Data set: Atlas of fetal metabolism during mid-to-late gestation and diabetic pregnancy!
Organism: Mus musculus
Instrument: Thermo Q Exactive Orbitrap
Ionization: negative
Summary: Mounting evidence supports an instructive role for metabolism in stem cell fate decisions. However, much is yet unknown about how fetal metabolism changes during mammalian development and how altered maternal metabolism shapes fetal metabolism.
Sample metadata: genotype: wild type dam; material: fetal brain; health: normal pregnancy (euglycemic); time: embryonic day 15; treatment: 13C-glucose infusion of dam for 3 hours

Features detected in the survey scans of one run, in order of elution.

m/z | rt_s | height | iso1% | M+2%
167.0525 | 33 | 1.9e4 | - | -
166.0601 | 33 | 1.8e4 | - | -
184.9367 | 40 | 1.3e4 | - | -
182.9995 | 50 | 1.5e4 | - | -
166.0601 | 54 | 1.9e4 | - | -
166.0646 | 54 | 1.4e4 | - | -
184.8949 | 61 | 2.6e4 | - | -
166.0295 | 64 | 3.3e4 | - | -
182.9307 | 67 | 2.8e4 | - | -
166.0462 | 67 | 1.9e4 | - | -
166.0774 | 71 | 3.3e4 | - | -
185.0255 | 71 | 3.0e4 | - | -
166.0606 | 71 | 2.2e4 | - | -
166.0647 | 71 | 1.5e4 | - | -
172.9567 | 74 | 1.6e5 | - | -
343.0626 | 74 | 1.7e4 | - | -
857.5166 | 84 | 2.2e5 | 69 | -
972.5743 | 84 | 2.1e5 | - | -
760.5135 | 84 | 1.5e5 | - | -
838.5593 | 84 | 1.3e5 | - | -
832.5108 | 84 | 1.3e5 | - | -
637.3056 | 84 | 7.3e4 | - | -
788.5148 | 87 | 2.2e5 | 48 | -
722.5124 | 87 | 2.0e5 | 48 | -
772.5269 | 87 | 1.8e5 | 78 | -
546.9372 | 87 | 1.7e5 | - | -
806.4963 | 87 | 1.7e5 | - | -
485.4310 | 87 | 1.6e5 | - | -
774.5420 | 87 | 1.1e5 | 60 | -
182.8961 | 87 | 1.1e5 | - | -
736.4904 | 87 | 1.0e5 | - | -
750.5416 | 87 | 8.2e4 | - | -
339.3259 | 87 | 6.8e4 | - | -
547.6167 | 90 | 2.3e5 | - | -
368.2617 | 90 | 2.2e5 | - | -
894.5835 | 90 | 1.9e5 | 66 | -
486.5644 | 90 | 1.9e5 | - | -
283.3881 | 90 | 1.7e5 | - | -
864.5375 | 90 | 1.7e5 | 53 | -
428.2067 | 90 | 1.5e5 | - | -
331.2636 | 90 | 1.3e5 | - | -
326.1465 | 90 | 1.2e5 | - | -
136.8214 | 90 | 1.2e5 | - | -
305.2478 | 90 | 1.0e5 | - | -
90.9520 | 90 | 1.0e5 | - | -
121.5719 | 90 | 1.0e5 | - | -
564.3431 | 90 | 8.9e4 | - | -
88.1728 | 90 | 8.8e4 | - | -
93.6185 | 90 | 7.6e4 | - | -
799.5584 | 90 | 7.0e4 | - | -
359.1443 | 90 | 6.8e4 | - | -
91.2427 | 90 | 6.4e4 | - | -
841.5010 | 90 | 5.6e4 | - | -
87.8372 | 90 | 4.8e4 | - | -
91.0386 | 90 | 4.7e4 | - | -
91.0634 | 90 | 4.3e4 | - | -
88.0613 | 93 | 2.3e5 | - | -
485.1397 | 93 | 2.0e5 | 31 | -
310.3110 | 93 | 2.0e5 | - | -
384.3111 | 93 | 2.0e5 | - | -
336.3265 | 93 | 2.0e5 | - | -
738.4913 | 93 | 1.9e5 | 54 | -
280.2347 | 93 | 1.9e5 | - | -
255.2466 | 93 | 1.8e5 | - | -
400.3056 | 93 | 1.6e5 | - | -
485.2137 | 93 | 1.5e5 | - | -
182.9367 | 93 | 1.3e5 | - | -
255.1766 | 93 | 1.2e5 | - | -
367.3573 | 93 | 1.1e5 | - | -
227.1540 | 93 | 9.9e4 | - | -
760.4858 | 93 | 8.2e4 | - | -
279.2438 | 93 | 7.5e4 | - | -
358.2413 | 93 | 7.5e4 | - | -
421.2251 | 93 | 7.1e4 | - | -
70.8159 | 93 | 7.1e4 | - | -
88.0598 | 93 | 6.2e4 | - | -
295.1233 | 93 | 5.5e4 | - | -
90.9508 | 93 | 5.0e4 | - | -
280.2015 | 96 | 2.2e5 | - | -
283.3182 | 96 | 2.2e5 | - | -
340.2482 | 96 | 2.1e5 | - | -
298.2379 | 96 | 1.9e5 | - | -
401.2899 | 96 | 1.8e5 | - | -
280.2384 | 96 | 1.7e5 | - | -
342.2467 | 96 | 1.4e5 | - | -
91.1759 | 96 | 1.4e5 | - | -
299.2584 | 96 | 1.2e5 | - | -
267.0918 | 96 | 1.1e5 | - | -
297.2791 | 96 | 8.4e4 | - | -
373.2590 | 96 | 7.5e4 | - | -
313.0782 | 96 | 7.0e4 | - | -
555.2717 | 96 | 7.0e4 | - | -
184.9553 | 96 | 6.5e4 | - | -
271.2272 | 99 | 2.3e5 | - | -
283.3151 | 99 | 2.2e5 | - | -
255.1842 | 99 | 2.2e5 | - | -
301.2010 | 99 | 1.6e5 | - | -
315.2171 | 99 | 1.5e5 | - | -
283.1351 | 99 | 1.5e5 | - | -
269.1391 | 99 | 1.4e5 | - | -
